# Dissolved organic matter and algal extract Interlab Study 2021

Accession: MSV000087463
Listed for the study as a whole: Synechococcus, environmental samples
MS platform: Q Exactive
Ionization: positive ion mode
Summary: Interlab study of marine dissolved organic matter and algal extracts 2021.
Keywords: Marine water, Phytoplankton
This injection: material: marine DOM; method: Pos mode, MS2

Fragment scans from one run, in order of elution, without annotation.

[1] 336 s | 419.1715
81.0713; 725
83.0505; 812
95.0505; 998
99.0453; 738
107.0867; 699
109.0661; 1000
119.0868; 836
123.0816; 731
135.0815; 748
159.0819; 678
163.0764; 714
173.0973; 688
201.0924; 687
401.1682; 803

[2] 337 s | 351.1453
157.1024; 594
171.1180; 565
203.1079; 626
217.1234; 630
227.1086; 597
231.1025; 691
245.1181; 863
273.1149; 722
287.1303; 756
291.1281; 618
305.1412; 761
319.1269; 860
333.1376; 1000
334.1315; 658

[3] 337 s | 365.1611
83.0505; 604
171.1179; 606
185.0973; 600
199.1130; 745
227.1082; 632
241.1242; 721
287.1318; 670
301.1467; 915
319.1583; 742
329.1411; 772
333.1465; 736
334.1321; 655
347.1542; 1000
348.1495; 777

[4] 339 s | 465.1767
83.0504; 654
93.0712; 640
95.0504; 714
109.0662; 696
135.0814; 554
159.0817; 555
173.0971; 529
175.0765; 617
281.1188; 587
369.1351; 569
387.1490; 669
433.1586; 685
447.1700; 587
465.1751; 1000

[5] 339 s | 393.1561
96.0821; 741
109.0661; 358
173.0973; 378
199.1136; 365
227.1082; 451
241.1242; 473
269.1194; 349
287.1306; 405
315.1264; 482
329.1412; 502
347.1526; 483
361.1377; 479
375.1522; 554
393.1617; 1000

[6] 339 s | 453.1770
83.0505; 882
93.0712; 791
95.0505; 933
109.0662; 1000
127.0403; 1000
135.0815; 790
137.0609; 775
241.1243; 781
269.1197; 796
315.1262; 808
329.1411; 834
357.1368; 970
417.1575; 797
435.1690; 994

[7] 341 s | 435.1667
83.0505; 531
95.0506; 553
107.0868; 467
109.0662; 680
123.0817; 478
269.1194; 530
311.1301; 514
357.1374; 628
371.1532; 501
375.1511; 510
389.1650; 528
403.1496; 695
417.1547; 708
435.1653; 1000

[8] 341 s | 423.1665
83.0506; 621
86.0978; 751
109.0661; 655
120.0821; 631
215.1089; 625
239.1095; 611
257.1197; 708
285.1153; 603
299.1301; 778
345.1372; 744
359.1553; 621
391.1491; 743
405.1582; 1000
423.1669; 938

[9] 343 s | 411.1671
83.0505; 681
109.0660; 838
173.0974; 655
201.0929; 682
227.1085; 785
269.1189; 677
273.1144; 774
287.1299; 839
315.1248; 797
333.1364; 734
347.1534; 645
375.1465; 783
393.1587; 1000
411.1712; 646

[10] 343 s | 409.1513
83.0505; 717
199.1134; 715
215.1083; 702
227.1086; 705
229.1238; 755
257.1193; 720
271.0986; 798
285.1146; 816
299.1303; 681
313.1093; 693
331.1208; 812
363.1451; 694
391.1360; 736
409.1562; 1000

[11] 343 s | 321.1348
145.1023; 635
164.0716; 640
173.0974; 764
187.1131; 697
201.0919; 706
215.1080; 1000
229.1224; 743
243.1021; 733
257.1192; 729
261.1169; 674
275.1306; 786
289.1177; 743
303.1276; 900
303.1630; 643

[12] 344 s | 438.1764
83.0505; 949
95.0504; 962
107.0868; 867
109.0660; 971
213.0931; 786
227.1089; 812
241.1249; 785
243.1031; 768
255.1041; 798
343.1207; 858
375.1468; 850
406.1535; 852
420.1663; 837
421.1492; 1000

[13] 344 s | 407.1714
83.0505; 580
109.0661; 759
135.0814; 558
215.1083; 580
227.1084; 681
241.1239; 631
255.1032; 593
255.1402; 572
283.1349; 630
301.1466; 593
329.1422; 716
343.1591; 741
375.1592; 674
389.1669; 1000

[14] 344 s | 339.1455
93.0712; 558
121.0660; 641
173.0975; 748
187.1130; 611
201.0925; 627
215.1082; 875
219.1026; 606
233.1181; 774
243.1030; 583
261.1134; 938
275.1300; 663
293.1412; 597
308.1151; 765
321.1381; 1000

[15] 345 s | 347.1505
93.0712; 601
107.0868; 663
157.1024; 648
199.1132; 632
213.1288; 602
227.1085; 682
241.1243; 909
255.1400; 754
287.1319; 716
288.0920; 813
301.1463; 1000
315.0981; 612
315.1340; 634
329.1425; 799

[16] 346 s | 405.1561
83.0504; 789
95.0504; 750
107.0868; 783
109.0660; 913
119.0867; 740
135.0816; 722
239.1092; 880
253.1258; 794
299.1315; 1000
327.1273; 804
345.1387; 887
359.1539; 820
387.1446; 846
387.1964; 718

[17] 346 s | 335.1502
120.0587; 918
157.1022; 544
187.1131; 598
201.0921; 573
215.1078; 739
229.0873; 492
229.1236; 826
243.1385; 555
257.1205; 593
271.1350; 626
275.1321; 594
289.1458; 826
303.1346; 625
317.1434; 1000

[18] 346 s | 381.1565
173.0972; 606
201.0922; 655
215.1079; 809
229.1237; 674
243.1030; 659
257.1189; 754
275.1313; 588
285.1154; 655
303.1264; 886
317.1418; 738
335.1526; 591
345.1365; 653
349.1407; 871
363.1487; 1000

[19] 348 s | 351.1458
199.1131; 513
203.1082; 493
217.1234; 478
227.1086; 566
231.1025; 497
245.1189; 713
259.1351; 515
273.1147; 633
287.1302; 607
291.1271; 562
305.1407; 634
319.1257; 488
333.1372; 720
351.1501; 1000

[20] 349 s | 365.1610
157.1022; 601
171.1181; 615
199.1134; 612
227.1084; 606
241.1240; 755
245.1183; 636
259.1348; 788
287.1304; 738
301.1460; 934
319.1570; 785
329.1404; 636
333.1444; 665
347.1527; 1000
348.1479; 659

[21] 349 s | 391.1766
86.0978; 709
93.0712; 528
105.0712; 525
107.0868; 539
109.0660; 650
119.0866; 550
149.0245; 854
225.1300; 518
285.1154; 538
327.1614; 520
345.1360; 620
359.1613; 1000
373.1735; 647
374.1651; 541

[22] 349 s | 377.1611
90.0562; 390
95.0504; 340
109.0660; 352
211.1139; 413
219.1156; 1000
243.1396; 360
257.1183; 398
271.1348; 442
299.1301; 399
313.1451; 473
317.1435; 341
331.1571; 477
359.1523; 655
360.1469; 353

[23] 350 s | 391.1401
83.0504; 546
86.0977; 563
105.0710; 551
107.0868; 672
109.0660; 683
119.0867; 595
135.0816; 591
149.0245; 912
173.0974; 572
285.1146; 619
327.1604; 597
359.1611; 726
373.1742; 620
391.1449; 1000

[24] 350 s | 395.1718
96.0821; 1000
157.1023; 571
173.0973; 514
201.0926; 584
215.1078; 575
229.1235; 639
243.1026; 541
257.1190; 584
271.1345; 687
299.1295; 678
317.1415; 613
331.1565; 678
359.1513; 666
377.1642; 915

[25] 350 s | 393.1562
86.0977; 636
96.0820; 632
227.1088; 591
241.1240; 570
255.1028; 601
269.1192; 537
287.1306; 556
315.1256; 733
329.1406; 631
333.1377; 559
347.1519; 583
361.1382; 600
375.1458; 878
393.1619; 1000

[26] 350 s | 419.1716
83.0504; 738
95.0503; 680
107.0869; 678
109.0660; 885
121.0659; 698
123.0817; 720
135.0814; 818
163.0765; 674
173.0972; 710
341.1445; 671
355.1551; 755
373.1689; 823
387.1566; 675
401.1658; 1000

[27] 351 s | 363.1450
107.0867; 485
171.1178; 488
201.0922; 479
211.1134; 490
229.1228; 573
257.0926; 709
257.1194; 630
271.1063; 481
285.1145; 566
303.1295; 631
317.1410; 708
331.1295; 1000
345.1365; 610
345.1730; 509

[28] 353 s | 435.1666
83.0505; 594
95.0504; 662
107.0868; 569
109.0661; 789
119.0865; 497
123.0816; 527
135.0815; 508
227.1090; 511
297.1145; 512
311.1299; 619
357.1362; 557
403.1434; 521
417.1550; 801
435.1629; 1000

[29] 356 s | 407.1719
83.0505; 546
93.0712; 473
107.0867; 463
109.0660; 545
119.0868; 477
173.0974; 471
227.1084; 521
241.1247; 496
283.1348; 559
301.1461; 469
329.1415; 582
343.1562; 555
389.1650; 686
407.1769; 1000

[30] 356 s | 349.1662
173.0975; 646
199.1133; 645
201.0923; 676
215.1080; 958
229.1234; 812
243.1042; 756
243.1400; 825
285.1512; 705
289.1122; 636
303.1256; 683
303.1618; 759
317.1131; 648
331.1582; 1000
332.1532; 640
